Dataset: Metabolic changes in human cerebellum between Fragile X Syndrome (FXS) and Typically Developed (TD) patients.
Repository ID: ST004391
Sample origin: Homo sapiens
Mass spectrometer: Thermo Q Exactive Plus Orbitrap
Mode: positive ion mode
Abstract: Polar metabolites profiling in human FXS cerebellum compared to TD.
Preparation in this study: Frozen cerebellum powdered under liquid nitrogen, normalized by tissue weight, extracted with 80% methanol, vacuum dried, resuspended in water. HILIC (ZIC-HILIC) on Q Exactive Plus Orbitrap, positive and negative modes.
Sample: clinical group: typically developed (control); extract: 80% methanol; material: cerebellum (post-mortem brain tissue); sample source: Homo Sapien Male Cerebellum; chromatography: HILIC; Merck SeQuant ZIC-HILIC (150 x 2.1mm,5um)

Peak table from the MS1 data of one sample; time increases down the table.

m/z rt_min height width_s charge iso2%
444.332 15.22 3.5e4 67 - -
316.285 15.22 2.5e4 22 - -
437.345 15.25 2.8e4 78 - -
241.216 15.25 2.7e4 70 - -
182.118 15.25 2.7e4 41 - -
209.154 15.25 2.4e4 17 - -
302.196 15.25 2.2e4 15 - -
288.196 15.25 2.2e4 13 - -
229.236 15.27 3.3e4 60 - -
192.138 15.29 3.0e4 48 - -
228.123 15.29 2.8e4 12 - -
198.962 15.29 2.7e4 25 - -
286.958 15.29 2.6e4 23 - -
230.139 15.29 2.5e4 20 - -
129.066 15.32 3.1e4 112 - -
119.090 15.32 2.6e4 36 - -
255.232 15.32 2.5e4 30 - -
197.117 15.32 1.9e4 13 - -
132.077 15.32 1.8e4 16 - -
157.086 15.34 3.1e4 17 - -
136.087 15.34 2.4e4 17 - -
239.128 15.34 2.4e4 26 - -
308.007 15.34 2.4e4 22 - -
353.207 15.37 3.0e4 154 - -
214.981 15.37 3.0e4 55 - -
169.122 15.37 2.9e4 33 - -
216.160 15.37 2.9e4 13 - -
308.279 15.37 2.0e4 20 - -
89.073 15.39 3.2e4 87 - -
140.996 15.39 2.6e4 25 - -
212.081 15.39 2.5e4 26 - -
300.217 15.39 2.2e4 13 - -
116.976 15.39 2.2e4 30 - -
120.066 15.39 2.0e4 16 - -
83.050 15.42 2.3e4 19 - -
176.092 15.44 3.8e4 71 - -
255.195 15.44 2.8e4 28 - -
198.185 15.44 2.8e4 13 - -
253.216 15.44 2.3e4 19 - -
213.185 15.44 2.2e4 16 - -
300.253 15.44 1.9e4 9 - -
307.949 15.44 1.6e4 10 - -
216.878 15.46 2.1e4 10 - -
232.154 15.46 1.9e4 17 - -
253.180 15.46 1.9e4 13 - -
174.112 15.49 3.6e4 13 - -
164.092 15.49 2.7e4 29 - -
150.991 15.49 2.7e4 45 - -
288.196 15.49 2.4e4 15 - -
96.064 15.51 2.5e4 19 - -
227.200 15.51 2.3e4 10 - -
254.898 15.51 2.2e4 42 - -
235.080 15.51 2.1e4 15 - -
258.170 15.54 2.8e4 23 - -
107.049 15.56 2.7e4 23 - -
370.233 15.56 1.8e4 9 - -
154.123 15.59 2.8e4 9 - -
196.876 15.59 2.5e4 23 - -
151.087 15.59 2.0e4 20 - -
284.961 15.63 2.6e4 32 - -
183.186 15.63 2.3e4 45 - -
120.972 15.66 2.7e4 20 - -
98.985 15.66 2.5e4 78 - -
171.100 15.66 2.4e4 12 - -
123.080 15.66 2.4e4 28 - -
285.181 15.68 2.9e4 38 - -
256.263 15.68 2.4e4 35 - -
169.086 15.68 2.1e4 22 - -
155.047 15.71 2.1e4 13 - -
174.149 15.71 2.1e4 10 - -
204.123 15.71 2.0e4 17 - -
230.175 15.73 3.7e4 70 - -
132.077 15.73 3.4e4 44 - -
201.992 15.73 2.5e4 19 - -
256.175 15.73 2.5e4 52 - -
136.087 15.73 2.5e4 10 - -
212.085 15.75 6.6e4 100 - -
195.088 15.75 2.5e4 80 - -
97.065 15.75 2.5e4 29 - -
144.065 15.75 2.1e4 26 - -
212.105 15.78 5.3e4 17 - -
182.191 15.78 3.3e4 7 - -
222.149 15.78 2.9e4 17 - -
249.929 15.78 2.3e4 35 - -
213.185 15.78 2.1e4 10 - -
212.033 15.80 2.7e4 15 - -
212.082 15.80 2.6e4 9 - -
437.345 15.80 2.2e4 10 - -
134.081 15.83 5.5e4 41 - -
300.905 15.83 2.3e4 10 - -
685.202 15.83 2.2e4 16 - -
333.169 15.85 2.6e4 54 - -
370.201 15.85 2.3e4 19 - -
336.311 15.85 2.2e4 12 - -
235.080 15.85 2.0e4 13 - -
196.133 15.85 1.9e4 15 - -
87.045 15.88 2.7e4 65 - -
83.050 15.88 2.4e4 22 - -
120.089 15.88 2.1e4 25 - -
167.118 15.90 2.5e4 17 - -
